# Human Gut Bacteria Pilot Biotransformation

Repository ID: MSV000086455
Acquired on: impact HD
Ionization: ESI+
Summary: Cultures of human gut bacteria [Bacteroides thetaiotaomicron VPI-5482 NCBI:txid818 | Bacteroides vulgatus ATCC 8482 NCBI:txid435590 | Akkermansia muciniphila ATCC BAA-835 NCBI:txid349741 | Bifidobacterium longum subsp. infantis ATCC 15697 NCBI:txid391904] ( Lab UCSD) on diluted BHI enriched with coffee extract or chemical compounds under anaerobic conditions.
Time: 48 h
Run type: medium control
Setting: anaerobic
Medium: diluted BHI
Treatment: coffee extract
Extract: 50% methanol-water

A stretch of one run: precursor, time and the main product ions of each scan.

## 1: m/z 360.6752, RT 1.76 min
289.140 : 14
226.094 : 20
176.086 : 18
156.042 : 14
129.061 : 100
116.027 : 71
110.027 : 86
86.047 : 12
84.030 : 21
70.011 : 14

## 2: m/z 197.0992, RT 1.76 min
197.100 : 30
184.043 : 100
169.100 : 26
154.037 : 86
150.932 : 29
138.027 : 23
132.919 : 20
124.071 : 34
98.929 : 18
70.010 : 37

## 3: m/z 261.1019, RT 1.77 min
200.989 : 100
185.963 : 58
182.975 : 45
167.949 : 29
156.991 : 34
154.036 : 18
136.036 : 50
116.943 : 26
107.003 : 49
98.928 : 53

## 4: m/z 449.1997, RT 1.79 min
247.088 : 26
203.074 : 45
194.971 : 13
185.062 : 100
175.076 : 54
157.062 : 25
141.028 : 26
130.046 : 59
116.027 : 62
104.007 : 47

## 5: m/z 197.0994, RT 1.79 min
197.100 : 47
184.044 : 92
169.100 : 31
154.038 : 100
150.932 : 25
138.027 : 21
132.919 : 26
124.070 : 41
98.012 : 20
70.010 : 30

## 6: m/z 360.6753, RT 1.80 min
289.140 : 21
226.094 : 23
176.086 : 16
156.041 : 16
129.061 : 91
116.027 : 64
110.027 : 100
86.046 : 19
84.030 : 25
70.010 : 23

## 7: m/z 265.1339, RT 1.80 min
202.982 : 6
166.053 : 11
136.036 : 8
129.062 : 9
120.038 : 100
110.027 : 23
91.006 : 7
86.047 : 12
84.029 : 11
72.026 : 51

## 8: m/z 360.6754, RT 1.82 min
289.141 : 15
226.093 : 14
199.079 : 16
176.086 : 19
156.041 : 15
129.062 : 87
116.027 : 54
110.027 : 100
84.030 : 20
70.010 : 19

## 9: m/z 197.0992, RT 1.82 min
197.099 : 38
184.044 : 100
169.100 : 25
154.038 : 78
150.932 : 33
138.027 : 21
132.919 : 45
124.070 : 26
98.929 : 21
70.011 : 29

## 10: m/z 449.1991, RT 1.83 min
316.117 : 19
247.088 : 32
203.074 : 57
185.061 : 100
175.076 : 80
157.062 : 28
141.027 : 27
130.046 : 64
116.027 : 66
104.007 : 62

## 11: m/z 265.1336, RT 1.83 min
182.975 : 9
166.052 : 15
129.062 : 11
121.041 : 10
120.038 : 100
110.027 : 43
86.045 : 19
84.030 : 16
72.027 : 44
70.010 : 17

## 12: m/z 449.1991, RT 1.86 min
247.090 : 24
203.074 : 58
185.061 : 100
175.075 : 83
157.061 : 41
141.027 : 28
130.046 : 62
129.062 : 29
116.027 : 58
104.006 : 72

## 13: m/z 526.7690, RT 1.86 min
526.768 : 13
424.709 : 9
376.178 : 12
361.182 : 13
341.205 : 11
251.128 : 15
223.129 : 26
203.075 : 100
110.026 : 28
70.011 : 12

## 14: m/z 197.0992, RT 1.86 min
184.043 : 100
157.028 : 13
154.037 : 14
150.932 : 37
142.916 : 11
138.027 : 30
132.919 : 33
124.069 : 11
116.942 : 12
98.928 : 30

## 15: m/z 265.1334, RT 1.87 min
200.990 : 13
175.055 : 19
166.052 : 19
136.038 : 20
129.062 : 24
120.039 : 100
110.027 : 40
91.005 : 15
86.045 : 31
72.027 : 20

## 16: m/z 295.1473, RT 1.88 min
236.959 : 7
194.969 : 10
176.956 : 5
150.932 : 4
137.040 : 8
136.037 : 100
119.006 : 17
116.942 : 6
98.929 : 12
91.005 : 17

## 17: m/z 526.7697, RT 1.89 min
526.769 : 17
424.710 : 11
411.719 : 12
361.185 : 14
251.129 : 20
223.130 : 30
204.078 : 18
203.074 : 100
110.027 : 27
70.011 : 15

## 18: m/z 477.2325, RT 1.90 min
249.069 : 16
230.135 : 13
229.130 : 100
214.027 : 24
168.032 : 18
157.062 : 32
151.026 : 39
150.019 : 31
129.062 : 13
70.010 : 13

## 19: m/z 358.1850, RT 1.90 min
226.094 : 19
181.029 : 12
176.086 : 22
129.062 : 65
116.028 : 30
110.027 : 100
86.046 : 16
84.029 : 29
83.993 : 12
70.010 : 27

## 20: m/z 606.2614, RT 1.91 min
475.164 : 25
346.110 : 85
245.054 : 66
243.109 : 33
231.073 : 67
217.056 : 64
203.074 : 100
199.043 : 16
171.043 : 16
168.032 : 17

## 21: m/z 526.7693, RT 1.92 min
526.773 : 12
424.708 : 13
376.180 : 13
361.184 : 16
341.206 : 12
251.127 : 27
223.130 : 34
204.078 : 16
203.074 : 100
110.027 : 25

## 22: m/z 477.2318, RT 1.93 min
249.066 : 17
230.132 : 12
229.130 : 100
214.027 : 25
168.032 : 23
157.062 : 44
151.025 : 43
150.018 : 39
129.062 : 18
70.010 : 15

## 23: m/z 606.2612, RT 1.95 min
475.161 : 23
454.222 : 14
346.111 : 68
328.098 : 17
245.053 : 72
243.110 : 30
231.072 : 64
217.055 : 47
203.075 : 100
132.061 : 14

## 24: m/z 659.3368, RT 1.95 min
659.338 : 100
390.153 : 61
384.211 : 38
373.123 : 49
355.112 : 38
276.099 : 33
259.072 : 33
258.087 : 30
243.085 : 64
171.080 : 32

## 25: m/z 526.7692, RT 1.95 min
526.767 : 13
424.705 : 15
361.187 : 19
341.205 : 14
251.128 : 21
223.129 : 35
203.074 : 100
155.046 : 16
129.061 : 12
110.027 : 27

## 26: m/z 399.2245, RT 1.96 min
399.225 : 64
287.134 : 13
286.132 : 100
271.156 : 11
268.121 : 11
251.091 : 11
209.064 : 21
129.062 : 11
116.027 : 13
110.027 : 19

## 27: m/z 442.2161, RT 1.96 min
433.166 : 29
416.215 : 74
244.106 : 88
171.042 : 31
147.039 : 30
129.061 : 29
116.027 : 63
110.026 : 100
86.046 : 25
86.009 : 33

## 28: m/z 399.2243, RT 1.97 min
399.225 : 60
287.136 : 17
286.132 : 100
251.091 : 14
209.064 : 29
181.065 : 16
129.062 : 14
116.027 : 18
112.042 : 12
110.027 : 18

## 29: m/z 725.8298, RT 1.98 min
673.317 : 29
645.306 : 24
616.295 : 47
564.273 : 28
563.771 : 39
512.248 : 24
511.247 : 73
454.223 : 79
357.165 : 73
187.077 : 100

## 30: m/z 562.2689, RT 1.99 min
348.129 : 38
296.179 : 41
249.050 : 95
215.113 : 66
215.075 : 69
201.096 : 38
197.099 : 100
187.114 : 71
173.096 : 90
86.046 : 36

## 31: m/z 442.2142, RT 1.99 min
433.164 : 34
416.217 : 52
343.157 : 22
244.106 : 76
171.044 : 28
155.045 : 32
147.040 : 27
116.028 : 63
110.026 : 100
70.011 : 21

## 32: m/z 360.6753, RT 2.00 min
289.140 : 13
226.093 : 19
176.086 : 22
129.062 : 81
116.027 : 62
110.026 : 100
86.046 : 11
84.030 : 17
83.994 : 11
70.010 : 15

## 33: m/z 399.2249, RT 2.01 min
399.225 : 55
287.134 : 13
286.132 : 100
271.155 : 12
268.121 : 12
209.064 : 27
181.066 : 16
129.061 : 14
116.027 : 11
110.027 : 18

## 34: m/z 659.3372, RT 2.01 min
659.337 : 100
390.150 : 65
384.213 : 44
373.123 : 55
355.111 : 35
276.098 : 39
259.071 : 31
258.086 : 37
243.085 : 73
171.079 : 41

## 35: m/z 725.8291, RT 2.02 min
673.314 : 22
616.293 : 28
564.274 : 25
563.774 : 44
512.245 : 21
511.247 : 76
454.222 : 77
357.164 : 53
187.077 : 100
145.013 : 33

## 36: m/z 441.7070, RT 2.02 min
433.164 : 29
416.216 : 40
399.683 : 23
343.156 : 21
244.105 : 45
171.043 : 25
155.047 : 38
116.027 : 60
110.027 : 100
86.047 : 22

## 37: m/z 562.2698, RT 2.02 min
296.177 : 41
249.049 : 81
215.112 : 63
215.076 : 37
201.094 : 38
197.099 : 100
187.113 : 66
187.076 : 44
173.095 : 79
86.046 : 49

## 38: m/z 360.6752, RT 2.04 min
289.140 : 15
226.093 : 18
176.086 : 23
166.027 : 12
156.041 : 13
129.062 : 81
116.027 : 57
110.027 : 100
84.030 : 16
70.011 : 15

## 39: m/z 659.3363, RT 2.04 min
659.337 : 100
390.152 : 73
384.213 : 52
373.125 : 74
329.165 : 54
276.100 : 48
258.087 : 43
243.085 : 100
171.080 : 48
132.037 : 42

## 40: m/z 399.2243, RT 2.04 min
399.225 : 65
287.135 : 15
286.132 : 100
251.092 : 17
209.064 : 30
181.066 : 19
129.062 : 44
116.027 : 28
110.026 : 51
70.010 : 14

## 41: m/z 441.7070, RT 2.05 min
433.162 : 29
416.216 : 36
399.682 : 26
328.149 : 27
244.106 : 56
171.044 : 33
155.045 : 61
127.045 : 37
116.027 : 84
110.026 : 100

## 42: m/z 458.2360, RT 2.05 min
373.160 : 18
245.090 : 13
240.111 : 16
204.076 : 12
203.074 : 100
131.078 : 12
129.061 : 25
86.046 : 30
84.030 : 11
70.010 : 14

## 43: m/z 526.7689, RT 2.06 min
438.262 : 34
339.189 : 63
240.110 : 55
223.128 : 31
217.092 : 47
211.116 : 30
203.074 : 100
183.118 : 38
127.047 : 30
110.026 : 32

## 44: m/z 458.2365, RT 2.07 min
373.161 : 17
242.126 : 16
240.111 : 17
204.078 : 12
203.074 : 100
183.118 : 11
129.061 : 34
86.046 : 34
84.030 : 15
70.011 : 15

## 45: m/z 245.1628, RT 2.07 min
200.987 : 15
186.897 : 12
185.964 : 13
182.973 : 9
181.065 : 13
156.992 : 11
110.027 : 15
86.046 : 100
84.029 : 10
83.992 : 9

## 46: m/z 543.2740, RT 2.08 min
374.162 : 17
373.159 : 100
356.134 : 16
276.100 : 20
259.072 : 22
258.087 : 24
226.093 : 49
203.074 : 11
198.093 : 19
115.043 : 13

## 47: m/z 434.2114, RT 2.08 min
386.168 : 28
227.088 : 23
215.112 : 100
155.046 : 20
143.044 : 30
129.061 : 41
127.046 : 21
110.026 : 28
86.046 : 21
70.011 : 36

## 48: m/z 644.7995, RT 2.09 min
642.314 : 22
616.291 : 23
512.249 : 20
511.245 : 49
454.222 : 51
357.164 : 61
314.154 : 22
244.107 : 20
187.078 : 100
155.046 : 22

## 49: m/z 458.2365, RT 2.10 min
373.162 : 18
341.241 : 19
242.125 : 16
240.110 : 17
229.130 : 17
203.074 : 100
129.062 : 39
86.046 : 39
84.030 : 18
70.011 : 19

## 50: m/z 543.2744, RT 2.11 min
374.163 : 20
373.160 : 100
356.132 : 24
276.098 : 29
259.072 : 26
258.086 : 33
226.093 : 57
198.094 : 21
143.080 : 14
115.043 : 16

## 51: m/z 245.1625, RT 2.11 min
200.986 : 15
186.895 : 11
185.962 : 21
181.065 : 21
167.951 : 18
156.991 : 19
86.046 : 100
84.030 : 22
83.993 : 62
70.011 : 11

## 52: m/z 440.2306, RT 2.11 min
416.214 : 15
244.105 : 15
171.043 : 23
155.046 : 100
143.044 : 17
129.062 : 15
127.046 : 59
116.027 : 20
110.026 : 23
70.010 : 15

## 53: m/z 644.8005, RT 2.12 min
642.316 : 17
616.293 : 26
563.768 : 17
511.246 : 57
454.222 : 50
405.206 : 21
357.164 : 64
244.107 : 24
187.077 : 100
155.046 : 22

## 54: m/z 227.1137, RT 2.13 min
227.114 : 100
199.115 : 29
170.035 : 33
153.102 : 15
136.072 : 32
114.048 : 39
114.011 : 38
86.046 : 14
86.009 : 67
67.994 : 12

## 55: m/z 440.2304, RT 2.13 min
425.207 : 12
244.106 : 12
183.118 : 13
171.043 : 18
155.046 : 100
143.044 : 22
129.062 : 13
127.045 : 74
116.027 : 13
70.011 : 13

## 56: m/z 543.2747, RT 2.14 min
374.162 : 18
373.161 : 100
356.134 : 21
276.099 : 29
259.070 : 28
258.087 : 33
226.093 : 55
198.094 : 25
115.043 : 19
70.010 : 16

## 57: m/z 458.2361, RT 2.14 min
456.309 : 32
341.241 : 73
229.130 : 56
203.074 : 84
197.136 : 47
183.118 : 34
155.046 : 40
129.062 : 100
86.046 : 45
84.030 : 45

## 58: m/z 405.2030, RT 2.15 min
240.110 : 16
230.114 : 8
159.056 : 10
129.062 : 100
120.038 : 20
110.027 : 11
86.046 : 8
84.030 : 23
83.993 : 8
70.010 : 10

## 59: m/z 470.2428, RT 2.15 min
360.676 : 28
260.103 : 34
227.114 : 41
205.054 : 25
203.074 : 75
157.062 : 32
155.046 : 66
129.061 : 100
127.046 : 48
70.010 : 37

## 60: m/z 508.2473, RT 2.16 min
508.248 : 48
419.195 : 18
392.202 : 8
391.198 : 30
228.092 : 7
227.089 : 55
209.076 : 9
111.030 : 7
110.027 : 100
86.046 : 10

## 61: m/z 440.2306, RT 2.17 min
425.206 : 11
416.217 : 10
255.125 : 12
183.119 : 13
171.043 : 17
156.047 : 10
155.046 : 100
143.043 : 14
127.046 : 66
70.010 : 13

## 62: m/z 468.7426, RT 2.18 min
260.102 : 47
244.107 : 28
242.091 : 27
227.114 : 37
203.074 : 100
171.043 : 27
155.046 : 71
129.062 : 66
127.045 : 58
70.011 : 33

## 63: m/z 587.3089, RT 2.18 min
587.309 : 27
585.298 : 13
414.190 : 10
244.106 : 10
218.096 : 14
217.092 : 100
155.046 : 13
129.062 : 12
127.046 : 11
84.030 : 8

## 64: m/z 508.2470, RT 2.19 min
508.247 : 41
419.195 : 17
392.201 : 6
391.198 : 31
228.092 : 7
227.089 : 53
209.076 : 9
111.030 : 6
110.027 : 100
86.046 : 11

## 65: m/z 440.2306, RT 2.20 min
425.206 : 13
416.215 : 9
255.123 : 10
183.118 : 14
171.043 : 17
156.048 : 11
155.046 : 100
143.044 : 16
127.046 : 67
70.010 : 14

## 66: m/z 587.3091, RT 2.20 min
587.308 : 27
585.295 : 11
414.190 : 10
332.131 : 16
244.106 : 8
218.095 : 9
217.092 : 100
215.111 : 9
155.046 : 8
129.062 : 14

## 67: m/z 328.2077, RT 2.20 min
251.952 : 11
210.945 : 24
192.933 : 20
185.134 : 83
183.118 : 11
129.062 : 14
116.027 : 100
86.046 : 89
72.027 : 27
70.011 : 21

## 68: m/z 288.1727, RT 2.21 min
175.076 : 19
171.080 : 5
157.062 : 3
143.080 : 8
129.062 : 32
118.043 : 25
87.049 : 6
86.046 : 100
72.026 : 8
69.015 : 4

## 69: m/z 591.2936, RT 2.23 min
591.294 : 77
424.708 : 30
361.186 : 14
333.134 : 18
332.130 : 100
251.127 : 29
235.068 : 27
223.130 : 42
185.061 : 22
110.027 : 26

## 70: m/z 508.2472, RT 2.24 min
508.248 : 59
419.195 : 19
391.198 : 40
228.092 : 8
227.088 : 60
209.076 : 11
156.041 : 9
129.061 : 9
110.027 : 100
86.046 : 15

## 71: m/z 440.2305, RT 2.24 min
416.216 : 20
171.043 : 28
155.046 : 100
143.043 : 22
129.062 : 22
127.046 : 66
116.027 : 22
110.026 : 19
86.009 : 19
70.010 : 22

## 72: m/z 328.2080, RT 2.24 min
251.952 : 11
210.945 : 21
192.932 : 15
185.134 : 88
183.118 : 12
129.062 : 13
116.028 : 93
86.046 : 100
72.027 : 30
70.010 : 21

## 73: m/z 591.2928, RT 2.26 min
591.294 : 63
424.710 : 28
361.185 : 15
333.133 : 16
332.130 : 100
251.128 : 26
235.068 : 26
223.130 : 42
185.061 : 23
110.027 : 25

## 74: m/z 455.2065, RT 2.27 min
216.115 : 13
215.112 : 100
195.047 : 7
171.043 : 9
169.100 : 9
167.048 : 9
155.046 : 11
129.062 : 7
127.045 : 17
70.010 : 20

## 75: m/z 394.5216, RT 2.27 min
361.187 : 37
251.127 : 42
223.130 : 90
178.102 : 25
148.023 : 44
130.009 : 41
129.061 : 46
110.027 : 100
83.994 : 32
70.010 : 25

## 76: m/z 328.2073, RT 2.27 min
210.945 : 31
192.932 : 26
185.134 : 90
183.118 : 18
129.062 : 21
116.027 : 100
110.026 : 19
86.046 : 92
72.027 : 36
70.011 : 26

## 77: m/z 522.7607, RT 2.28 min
472.234 : 30
373.159 : 21
332.130 : 100
242.127 : 30
235.068 : 38
185.061 : 28
157.061 : 20
148.024 : 28
129.061 : 22
86.046 : 34

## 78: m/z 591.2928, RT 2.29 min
591.293 : 61
425.210 : 14
424.709 : 26
333.133 : 16
332.130 : 100
251.127 : 30
235.068 : 24
223.130 : 40
185.061 : 21
110.027 : 27

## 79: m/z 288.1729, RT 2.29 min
175.077 : 15
157.061 : 7
143.080 : 17
129.062 : 100
118.043 : 20
87.050 : 6
86.046 : 96
84.030 : 10
72.026 : 30
70.010 : 7

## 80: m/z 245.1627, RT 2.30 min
200.989 : 12
185.963 : 8
167.951 : 4
120.038 : 12
110.028 : 7
86.046 : 100
84.030 : 13
83.993 : 7
70.011 : 10
69.014 : 9

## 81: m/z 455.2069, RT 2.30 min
302.154 : 27
215.112 : 55
171.043 : 31
155.046 : 63
143.080 : 17
143.044 : 23
129.062 : 16
127.045 : 100
86.010 : 21
70.010 : 35

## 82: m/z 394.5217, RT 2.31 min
251.128 : 34
223.130 : 67
148.023 : 34
130.009 : 37
129.062 : 51
110.027 : 100
86.046 : 26
84.030 : 35
83.994 : 29
70.010 : 31

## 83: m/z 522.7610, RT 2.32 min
472.235 : 29
357.164 : 33
332.131 : 100
235.068 : 42
187.077 : 30
185.061 : 29
148.023 : 29
129.061 : 25
86.046 : 45
70.010 : 26

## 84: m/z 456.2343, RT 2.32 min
399.213 : 16
302.153 : 28
215.113 : 27
171.044 : 24
155.046 : 62
143.043 : 15
129.062 : 13
127.046 : 100
86.010 : 15
70.010 : 28

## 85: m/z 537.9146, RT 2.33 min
416.216 : 57
399.188 : 19
332.150 : 18
331.147 : 100
288.064 : 22
242.091 : 39
173.023 : 36
171.043 : 61
145.022 : 27
86.010 : 18

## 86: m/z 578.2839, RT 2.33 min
514.283 : 25
428.206 : 45
376.179 : 32
332.112 : 22
331.146 : 29
312.175 : 23
229.130 : 100
217.107 : 27
185.061 : 31
120.038 : 23

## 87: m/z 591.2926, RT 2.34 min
591.294 : 58
424.706 : 24
332.131 : 100
251.127 : 26
244.106 : 17
235.068 : 27
223.130 : 37
217.091 : 27
185.061 : 28
110.027 : 26

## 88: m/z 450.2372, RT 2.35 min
396.203 : 31
378.191 : 51
366.191 : 51
283.109 : 20
261.102 : 29
253.096 : 67
230.114 : 100
221.102 : 19
212.101 : 18
164.073 : 18

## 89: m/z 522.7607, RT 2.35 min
466.261 : 29
369.201 : 44
357.164 : 82
332.131 : 49
309.138 : 32
260.103 : 29
215.112 : 51
187.077 : 65
155.046 : 100
127.046 : 70

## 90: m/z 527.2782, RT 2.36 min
358.167 : 16
357.164 : 75
244.106 : 35
188.080 : 10
187.077 : 100
171.043 : 21
155.046 : 23
143.080 : 11
143.043 : 9
127.045 : 14

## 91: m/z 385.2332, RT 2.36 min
286.157 : 65
229.130 : 30
211.117 : 39
189.093 : 24
183.118 : 100
169.101 : 23
155.046 : 18
127.045 : 20
86.045 : 18
70.010 : 39

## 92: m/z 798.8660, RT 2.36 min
798.870 : 29
714.314 : 29
713.812 : 39
633.283 : 28
632.783 : 40
552.254 : 52
551.753 : 100
442.221 : 25
272.104 : 41
143.080 : 26

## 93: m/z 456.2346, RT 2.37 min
229.129 : 63
215.112 : 72
171.043 : 38
155.046 : 96
136.036 : 29
129.062 : 58
127.046 : 100
86.046 : 29
86.010 : 26
70.010 : 59

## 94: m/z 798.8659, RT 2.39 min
798.870 : 23
713.811 : 33
633.285 : 23
632.781 : 39
552.253 : 52
551.753 : 100
442.223 : 27
272.104 : 40
244.106 : 35
143.079 : 24

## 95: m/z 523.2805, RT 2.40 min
357.163 : 29
244.106 : 90
217.092 : 100
215.112 : 43
187.077 : 51
171.043 : 25
155.046 : 86
129.061 : 45
127.045 : 80
70.010 : 39

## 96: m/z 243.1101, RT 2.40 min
182.065 : 100
172.079 : 98
171.071 : 41
170.063 : 37
168.047 : 40
167.038 : 54
157.053 : 60
130.024 : 28
86.046 : 100
83.994 : 71

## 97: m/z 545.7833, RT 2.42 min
511.271 : 60
493.261 : 27
463.247 : 51
286.157 : 28
260.103 : 70
216.097 : 40
203.074 : 100
155.046 : 73
127.046 : 54
70.010 : 26

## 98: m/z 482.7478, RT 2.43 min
329.167 : 52
280.145 : 11
245.110 : 14
244.106 : 100
227.078 : 14
155.046 : 25
147.039 : 38
136.037 : 19
129.062 : 18
70.010 : 22

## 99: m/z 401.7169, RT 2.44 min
299.190 : 42
244.106 : 100
233.104 : 23
227.078 : 23
147.039 : 55
136.036 : 49
130.009 : 23
129.062 : 28
84.030 : 30
70.010 : 31

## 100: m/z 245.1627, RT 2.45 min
182.065 : 62
172.079 : 58
171.072 : 33
170.063 : 20
168.046 : 26
167.039 : 28
157.054 : 29
144.043 : 9
130.025 : 16
86.046 : 100

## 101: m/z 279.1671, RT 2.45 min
256.145 : 13
230.126 : 19
212.112 : 7
210.133 : 9
183.118 : 6
129.062 : 100
116.027 : 40
86.046 : 12
84.030 : 23
70.010 : 12

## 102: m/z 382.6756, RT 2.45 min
266.104 : 23
244.142 : 100
217.106 : 34
196.031 : 32
195.047 : 32
167.048 : 40
147.076 : 29
129.062 : 22
110.026 : 37
70.010 : 29

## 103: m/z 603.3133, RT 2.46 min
603.314 : 21
407.184 : 10
261.103 : 6
245.109 : 14
244.106 : 100
233.104 : 7
197.100 : 21
169.100 : 14
147.039 : 15
136.036 : 10

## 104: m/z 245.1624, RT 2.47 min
182.066 : 33
172.079 : 38
171.071 : 23
170.062 : 10
168.046 : 17
167.040 : 17
157.052 : 15
130.025 : 9
86.046 : 100
84.030 : 8

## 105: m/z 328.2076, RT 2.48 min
230.132 : 11
229.130 : 100
183.118 : 7
169.100 : 6
136.037 : 3
129.062 : 5
110.027 : 6
86.046 : 7
72.026 : 7
70.010 : 28

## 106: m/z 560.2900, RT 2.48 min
231.073 : 43
218.095 : 10
217.092 : 100
203.074 : 31
157.098 : 13
155.045 : 10
129.062 : 16
127.045 : 9
86.046 : 13
70.010 : 12

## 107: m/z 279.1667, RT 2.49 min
256.144 : 13
230.125 : 21
212.112 : 9
194.971 : 7
129.061 : 100
116.028 : 39
98.929 : 9
86.046 : 14
84.030 : 26
70.010 : 11

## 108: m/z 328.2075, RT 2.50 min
230.132 : 10
229.130 : 100
197.098 : 4
183.117 : 7
169.100 : 12
129.062 : 4
110.027 : 5
86.046 : 6
72.027 : 8
70.010 : 36

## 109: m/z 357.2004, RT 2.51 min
228.146 : 24
226.093 : 100
198.095 : 33
148.024 : 47
130.009 : 27
129.061 : 89
115.043 : 40
86.046 : 45
84.030 : 27
83.993 : 33

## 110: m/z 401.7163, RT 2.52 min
288.184 : 100
271.156 : 29
253.143 : 33
244.107 : 65
143.080 : 55
136.036 : 45
129.062 : 85
86.046 : 55
84.030 : 30
70.011 : 38

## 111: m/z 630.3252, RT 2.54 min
630.325 : 31
391.187 : 11
387.191 : 8
369.180 : 8
245.108 : 15
244.106 : 100
240.111 : 8
227.078 : 6
147.039 : 15
129.061 : 5

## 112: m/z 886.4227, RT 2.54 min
886.422 : 35
672.345 : 9
671.344 : 36
670.342 : 100
654.317 : 7
653.316 : 21
522.215 : 9
437.231 : 15
324.139 : 21
296.106 : 7

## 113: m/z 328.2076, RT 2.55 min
230.132 : 10
229.129 : 100
215.112 : 18
183.118 : 7
169.100 : 22
129.061 : 9
86.046 : 16
84.030 : 8
72.027 : 7
70.010 : 44

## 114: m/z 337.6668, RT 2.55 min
261.102 : 41
244.106 : 100
233.104 : 50
227.077 : 21
147.039 : 52
143.080 : 68
136.037 : 42
130.009 : 25
116.027 : 17
70.010 : 34

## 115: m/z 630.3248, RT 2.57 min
630.326 : 29
614.298 : 13
518.236 : 12
391.188 : 11
272.115 : 12
255.087 : 11
245.109 : 15
244.106 : 100
229.130 : 17
147.039 : 15

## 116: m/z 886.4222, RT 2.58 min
886.421 : 35
672.347 : 11
671.343 : 41
670.343 : 100
653.315 : 21
522.216 : 10
437.231 : 17
437.199 : 14
324.140 : 24
244.106 : 10

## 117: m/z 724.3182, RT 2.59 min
724.317 : 19
438.199 : 33
437.196 : 100
428.206 : 51
314.152 : 25
288.101 : 27
244.106 : 21
217.056 : 35
185.061 : 36
155.046 : 21

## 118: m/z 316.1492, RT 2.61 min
273.118 : 14
272.115 : 100
255.086 : 9
227.089 : 8
213.060 : 14
201.095 : 9
200.122 : 20
183.092 : 12
112.043 : 9
70.010 : 14
